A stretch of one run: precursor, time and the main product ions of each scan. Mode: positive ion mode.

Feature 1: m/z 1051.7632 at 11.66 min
1051.7567 100
845.5455 1
700.7204 1
284.2669 1
283.2615 2
254.9040 1
117.0835 1
116.9714 3
116.8684 1
116.8600 5

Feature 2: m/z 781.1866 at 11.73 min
781.1848 24
229.2060 5
228.2029 33
227.1996 100
109.1007 5
95.0852 5

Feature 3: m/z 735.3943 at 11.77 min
611.9396 38
559.4813 63
529.8158 55
519.1956 39
473.3381 100
325.8057 39
160.1287 41
158.1817 37
118.8389 36
52.0326 36

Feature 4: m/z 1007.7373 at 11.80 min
1007.7322 100
661.2722 1
650.6359 1
524.8347 1
342.2835 1
307.2623 1
283.2616 4
161.0031 1
112.0801 4
111.9686 4

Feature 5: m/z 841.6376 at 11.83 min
841.6335 100
229.2059 5
228.2031 23
227.1997 57

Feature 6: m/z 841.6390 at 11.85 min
841.6345 100
228.2033 25
227.2000 96

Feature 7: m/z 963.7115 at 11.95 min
963.7066 100
944.2937 1
882.8227 1
831.0662 1
593.2167 1
345.0478 1
307.2617 1
283.2640 4
219.0358 1
107.0767 4

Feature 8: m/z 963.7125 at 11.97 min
963.7069 100
911.8955 1
712.1537 1
283.2637 2
280.9630 1
257.8436 1
196.0245 1
157.1115 1
107.0790 5
90.1033 1

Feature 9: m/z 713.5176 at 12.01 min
713.5125 100
655.4673 3
626.7847 3
579.3461 3
565.7802 3
300.9671 4
282.1363 3
190.8849 3
185.9800 3
119.0262 3

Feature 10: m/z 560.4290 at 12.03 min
560.4260 100
503.4035 1
338.2292 1
334.2331 1
321.2220 1
320.2184 18

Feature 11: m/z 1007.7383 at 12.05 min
1007.7333 100
714.2704 1
497.2343 1
370.0661 1
326.1546 1
313.6626 1
115.0596 1
112.0805 3
111.9688 5
78.0784 1

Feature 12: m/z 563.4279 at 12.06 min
563.4261 100
312.1489 2
311.1454 12

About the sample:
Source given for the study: environmental samples
Mass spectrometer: LTQ Orbitrap Elite
Sample: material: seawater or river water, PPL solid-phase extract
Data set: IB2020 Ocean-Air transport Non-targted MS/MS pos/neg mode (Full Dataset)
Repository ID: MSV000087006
